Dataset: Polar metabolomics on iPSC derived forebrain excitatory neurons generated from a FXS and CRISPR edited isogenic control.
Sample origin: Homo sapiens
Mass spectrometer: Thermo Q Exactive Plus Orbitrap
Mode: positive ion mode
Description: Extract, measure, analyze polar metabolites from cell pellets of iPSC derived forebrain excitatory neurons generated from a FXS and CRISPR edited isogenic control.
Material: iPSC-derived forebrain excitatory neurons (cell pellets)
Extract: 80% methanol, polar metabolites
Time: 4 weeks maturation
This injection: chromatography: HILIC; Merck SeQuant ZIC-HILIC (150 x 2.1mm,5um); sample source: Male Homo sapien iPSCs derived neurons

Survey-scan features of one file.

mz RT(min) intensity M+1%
165.114 6.07 5.7e4 -
165.139 6.07 5.7e4 -
90.055 6.07 4.6e4 -
99.067 6.07 4.3e4 -
185.092 6.07 4.0e4 -
249.061 6.10 3.1e5 -
201.087 6.10 2.9e5 -
213.123 6.10 1.5e5 -
145.097 6.10 1.5e5 -
237.196 6.10 1.1e5 -
189.087 6.10 1.1e5 -
119.086 6.10 8.7e4 -
191.093 6.10 5.4e4 -
182.093 6.10 4.9e4 -
131.061 6.10 4.9e4 -
175.108 6.10 4.1e4 -
176.066 6.10 3.8e4 -
244.098 6.10 3.7e4 -
440.094 6.12 4.7e5 21
462.076 6.12 1.8e5 -
126.066 6.12 1.6e5 -
212.085 6.12 1.3e5 -
210.134 6.12 9.4e4 -
125.038 6.12 7.8e4 -
124.076 6.12 6.8e4 -
165.102 6.12 6.3e4 -
651.181 6.12 6.2e4 -
143.118 6.12 5.9e4 -
115.054 6.12 5.5e4 -
181.108 6.12 5.4e4 -
137.059 6.12 5.3e4 -
195.113 6.12 4.5e4 -
173.071 6.14 1.3e5 -
137.107 6.14 8.1e4 -
88.113 6.14 7.3e4 -
154.086 6.14 6.8e4 -
212.128 6.14 6.3e4 -
106.053 6.14 5.9e4 -
128.090 6.14 5.8e4 -
154.123 6.14 5.6e4 -
172.112 6.14 5.2e4 -
153.066 6.14 5.1e4 -
221.186 6.14 5.0e4 -
215.081 6.14 5.0e4 -
192.024 6.14 4.7e4 -
197.129 6.14 4.6e4 -
163.108 6.14 3.7e4 -
171.138 6.14 3.6e4 -
220.133 6.17 9.7e4 -
244.079 6.17 8.5e4 -
145.076 6.17 6.6e4 -
100.051 6.17 5.7e4 -
121.040 6.19 1.7e5 -
188.092 6.19 1.7e5 -
138.055 6.19 1.4e5 -
85.077 6.19 1.4e5 -
228.232 6.19 1.3e5 -
216.066 6.19 1.1e5 -
148.087 6.19 9.9e4 -
284.197 6.19 5.7e4 -
108.069 6.19 5.5e4 -
234.149 6.19 4.5e4 -
149.096 6.19 4.4e4 -
185.107 6.19 4.3e4 -
107.061 6.22 4.5e5 -
112.051 6.22 4.4e5 -
183.092 6.22 2.5e5 -
137.065 6.22 1.9e5 -
147.055 6.22 6.1e4 -
496.090 6.22 6.0e4 -
477.162 6.22 5.8e4 -
206.117 6.22 5.7e4 -
113.082 6.22 5.2e4 -
309.052 6.22 5.1e4 -
235.119 6.22 4.3e4 -
183.149 6.22 4.2e4 -
207.101 6.24 1.9e5 -
266.075 6.24 1.7e5 -
279.159 6.24 1.4e5 -
151.087 6.24 7.0e4 -
114.128 6.24 6.6e4 -
126.055 6.24 6.5e4 -
229.097 6.24 5.9e4 -
114.111 6.24 4.7e4 -
194.129 6.24 4.5e4 -
161.071 6.24 4.5e4 -
169.076 6.26 3.2e5 -
117.103 6.26 1.3e5 -
194.103 6.26 6.7e4 -
244.059 6.26 6.4e4 -
300.195 6.26 3.6e4 -
110.072 6.29 4.8e5 -
125.071 6.29 4.7e5 -
146.980 6.29 2.3e5 -
228.086 6.29 1.9e5 -
101.071 6.29 1.5e5 -
129.066 6.29 1.5e5 -
199.087 6.29 1.4e5 -
139.087 6.29 1.1e5 -
244.092 6.29 8.5e4 -
175.098 6.29 8.3e4 -
103.087 6.29 6.9e4 -
250.093 6.29 6.7e4 -
165.077 6.29 5.8e4 -
484.058 6.29 4.8e4 -
212.139 6.29 4.1e4 -
216.124 6.29 3.8e4 -
157.061 6.31 3.7e5 -
149.082 6.31 1.1e5 -
161.096 6.31 9.8e4 -
176.092 6.31 8.5e4 -
137.984 6.31 5.6e4 -
100.040 6.31 4.6e4 -
177.139 6.31 4.1e4 -
115.123 6.34 3.2e5 -
160.060 6.34 2.7e5 -
212.033 6.34 1.0e5 -
144.928 6.34 8.6e4 -
158.986 6.34 8.3e4 -
191.093 6.34 6.3e4 -
76.040 6.34 4.6e4 -
393.297 6.34 4.4e4 -
136.950 6.34 4.2e4 -
225.123 6.34 4.1e4 -
96.056 6.34 3.8e4 -
141.077 6.34 3.6e4 -
82.014 6.34 3.5e4 -
215.158 6.34 3.5e4 -
162.113 6.36 3.3e5 -
282.120 6.36 2.5e5 19
147.076 6.36 1.8e5 -
168.150 6.36 1.1e5 -
405.199 6.36 8.9e4 -
117.066 6.36 7.8e4 -
185.071 6.36 6.3e4 -
240.142 6.36 6.0e4 -
202.922 6.36 4.9e4 -
109.102 6.36 4.5e4 -
83.086 6.36 4.5e4 -
184.181 6.36 3.9e4 -
178.035 6.36 3.8e4 -
130.098 6.36 3.8e4 -
213.087 6.36 3.6e4 -
326.280 6.36 3.3e4 -
193.118 6.39 3.6e5 -
236.149 6.39 7.9e4 -
222.098 6.39 6.7e4 -
124.041 6.39 6.6e4 -
166.975 6.39 5.1e4 -
234.918 6.39 4.9e4 -
214.071 6.39 4.5e4 -
184.108 6.39 4.3e4 -
122.007 6.39 3.9e4 -
162.929 6.39 3.9e4 -
171.092 6.39 3.8e4 -
164.930 6.41 8.9e4 -
133.076 6.41 8.7e4 -
141.051 6.41 7.8e4 -
104.104 6.41 5.9e4 -
132.056 6.41 4.7e4 -
142.098 6.43 7.2e4 -
227.114 6.43 4.7e4 -
178.086 6.43 3.8e4 -
164.067 6.46 1.8e5 -
150.078 6.46 1.4e5 -
178.072 6.46 4.7e4 -
180.113 6.46 3.3e4 -
73.085 6.48 4.9e5 -
144.982 6.48 4.4e5 -
115.123 6.48 3.5e5 -
152.057 6.48 2.6e5 -
138.066 6.48 1.3e5 -
220.040 6.48 1.2e5 -
221.075 6.48 8.8e4 -
268.104 6.48 6.8e4 -
156.981 6.48 4.7e4 -
122.060 6.48 3.3e4 -
97.076 6.51 4.9e5 -
113.071 6.51 3.4e5 -
187.108 6.51 1.6e5 -
178.108 6.51 1.2e5 -
146.165 6.51 9.8e4 -
128.082 6.51 9.7e4 -
186.112 6.51 8.9e4 -
129.139 6.51 7.6e4 -
167.082 6.51 6.9e4 -
237.052 6.51 6.5e4 -
335.086 6.51 6.1e4 -
252.144 6.51 5.5e4 -
75.056 6.51 5.1e4 -
191.081 6.51 4.8e4 -
169.142 6.51 4.8e4 -
202.043 6.53 1.2e5 -
118.096 6.53 1.1e5 -
212.087 6.53 1.1e5 -
119.086 6.53 1.0e5 -
122.081 6.53 8.9e4 -
313.176 6.53 8.1e4 -
213.066 6.53 7.0e4 -
131.082 6.53 6.5e4 -
108.064 6.53 5.8e4 -
142.134 6.53 4.7e4 -
225.196 6.53 4.6e4 -
269.211 6.53 4.4e4 -
150.027 6.53 4.1e4 -
300.195 6.53 4.1e4 -
105.104 6.53 3.9e4 -
194.129 6.53 3.7e4 -
156.138 6.53 3.7e4 -
99.075 6.53 3.3e4 -
174.039 6.56 2.4e5 -
118.099 6.56 2.2e5 -
89.108 6.56 1.3e5 -
222.108 6.56 1.2e5 -
189.123 6.56 1.2e5 -
134.081 6.56 1.2e5 -
278.123 6.56 1.1e5 -
179.093 6.56 8.7e4 -
418.177 6.56 8.1e4 -
175.080 6.56 7.4e4 -
261.121 6.56 7.4e4 -
170.092 6.56 7.3e4 -
288.203 6.56 6.8e4 -
245.161 6.56 6.7e4 -
341.104 6.56 5.6e4 -
108.081 6.56 5.5e4 -
169.108 6.56 5.3e4 -
154.134 6.56 5.1e4 -
284.134 6.56 4.1e4 -
205.086 6.56 3.5e4 -
129.102 6.58 5.0e5 -
148.097 6.58 1.8e5 -
238.086 6.58 1.7e5 -
195.121 6.58 1.6e5 -
212.106 6.58 1.4e5 -
760.584 6.58 9.0e4 73
170.065 6.58 9.0e4 -
170.129 6.58 8.8e4 -
261.144 6.58 8.5e4 -
232.118 6.58 7.9e4 -
160.097 6.58 6.6e4 -
133.080 6.58 5.2e4 -
183.149 6.58 4.1e4 -
163.087 6.58 3.8e4 -
298.161 6.60 1.7e5 26
336.120 6.60 1.4e5 -
138.103 6.60 8.3e4 -
101.060 6.60 5.8e4 -
112.112 6.60 5.2e4 -
128.107 6.60 5.2e4 -
353.207 6.60 4.9e4 -
260.113 6.60 4.7e4 -
190.107 6.63 3.5e5 -
356.218 6.63 2.0e5 -
734.569 6.63 1.5e5 33
301.111 6.63 1.4e5 -
100.076 6.63 1.4e5 -
374.213 6.63 1.3e5 -
313.067 6.63 1.3e5 -
201.160 6.63 1.1e5 -
373.138 6.63 1.1e5 -
400.244 6.63 9.3e4 -
190.071 6.63 8.6e4 -
105.074 6.63 7.3e4 -
358.106 6.63 7.2e4 -
169.097 6.63 7.1e4 -
256.059 6.63 6.4e4 -
470.144 6.63 6.1e4 -
227.103 6.63 5.8e4 -
221.092 6.63 5.2e4 -
256.097 6.63 4.7e4 -
192.102 6.63 3.9e4 -
314.139 6.65 2.9e5 -
271.129 6.65 2.4e5 -
291.085 6.65 2.2e5 -
214.099 6.65 1.7e5 -
217.118 6.65 1.3e5 -
320.143 6.65 1.3e5 -
500.297 6.65 1.0e5 -
215.094 6.65 9.1e4 -
121.032 6.65 5.7e4 -
434.155 6.65 5.6e4 -
226.107 6.65 5.6e4 -
351.144 6.65 5.4e4 -
257.124 6.65 5.0e4 -
283.165 6.65 4.5e4 -
118.092 6.68 2.8e5 -
222.116 6.68 2.6e5 -
166.072 6.68 1.3e5 -
118.095 6.68 1.2e5 -
118.066 6.68 8.7e4 -
188.055 6.68 8.4e4 -
124.041 6.68 5.8e4 -
133.101 6.68 4.6e4 -
212.085 6.70 1.3e5 -
205.082 6.70 8.2e4 -
160.108 6.70 7.6e4 -
172.097 6.70 7.1e4 -
179.154 6.70 6.0e4 -
188.092 6.72 1.8e5 -
155.154 6.72 9.8e4 -
169.072 6.72 9.7e4 -
488.395 6.72 6.7e4 -
139.988 6.72 6.5e4 -
388.342 6.72 5.0e4 -
312.123 6.75 1.1e5 -
277.191 6.75 1.0e5 -
365.207 6.75 8.8e4 -
203.223 6.75 7.7e4 -
306.081 6.80 1.9e5 -
126.103 6.80 1.3e5 -
79.042 6.84 3.4e5 -
240.588 6.84 2.9e5 -
80.050 6.87 3.3e5 -
309.035 6.87 3.2e5 -
252.048 6.87 2.5e5 -
371.122 6.87 2.1e5 -
115.466 6.87 1.5e5 -
287.053 6.87 1.5e5 -
98.060 6.89 3.6e5 -
406.126 6.89 2.5e5 -
499.207 6.89 2.2e5 -
412.130 6.89 1.7e5 -
88.022 6.89 1.6e5 -
297.080 6.91 4.9e5 -
390.148 6.91 3.5e5 31
236.073 6.91 2.6e5 -
294.129 6.91 1.7e5 -
483.230 6.91 1.6e5 -
235.080 6.94 3.6e5 -
269.080 6.94 3.4e5 -
70.071 6.94 2.1e5 -
96.081 6.94 1.6e5 -
116.681 6.94 1.6e5 -
193.095 6.94 1.5e5 -
70.060 6.94 1.4e5 -
70.060 6.96 1.6e5 -
327.158 6.99 4.0e5 -
119.079 7.01 2.2e5 -
142.086 7.01 2.1e5 -
257.147 7.01 1.8e5 -
125.082 7.01 1.4e5 -
222.112 7.01 1.2e5 -
123.044 7.03 4.9e5 -
119.049 7.03 3.9e5 -
445.165 7.03 3.9e5 -
170.096 7.03 1.5e5 -
498.281 7.03 9.9e4 -
194.048 7.03 8.6e4 -
226.045 7.06 3.7e5 -
91.055 7.06 3.5e5 -
147.044 7.06 2.8e5 -
262.077 7.06 1.9e5 -
136.022 7.06 1.8e5 -
126.092 7.06 1.6e5 -
95.050 7.06 1.1e5 -
119.084 7.06 9.3e4 -
201.087 7.08 1.8e5 -
365.105 7.08 1.5e5 -
166.058 7.08 1.4e5 -
172.097 7.08 9.1e4 -
195.088 7.08 7.6e4 -
144.982 7.11 4.5e5 -
128.071 7.11 3.5e5 -
130.086 7.11 3.5e5 -
146.980 7.11 2.0e5 -
140.082 7.11 1.6e5 -
198.112 7.11 1.4e5 -
109.076 7.11 1.3e5 -
207.107 7.11 1.2e5 -
256.069 7.11 1.1e5 -
155.118 7.11 8.5e4 -
261.088 7.11 8.2e4 -
210.113 7.11 7.1e4 -
183.078 7.11 6.0e4 -
166.098 7.11 5.3e4 -
143.082 7.13 2.3e5 -
76.076 7.13 1.4e5 -
106.087 7.13 1.1e5 -
87.092 7.13 1.1e5 -
114.128 7.13 8.7e4 -
200.027 7.13 7.7e4 -
255.101 7.13 7.2e4 -
154.134 7.13 5.5e4 -
271.143 7.13 5.4e4 -
75.056 7.13 5.0e4 -
245.150 7.13 4.4e4 -
190.123 7.13 4.3e4 -
73.077 7.15 3.8e5 -
129.102 7.15 1.4e5 -
147.076 7.15 1.3e5 -
137.082 7.15 1.0e5 -
85.077 7.15 8.9e4 -
150.103 7.15 5.9e4 -
235.037 7.15 5.8e4 -
169.097 7.15 5.5e4 -
104.037 7.15 4.2e4 -
105.074 7.18 8.6e4 -
388.342 7.18 6.4e4 -
248.027 7.18 5.3e4 -
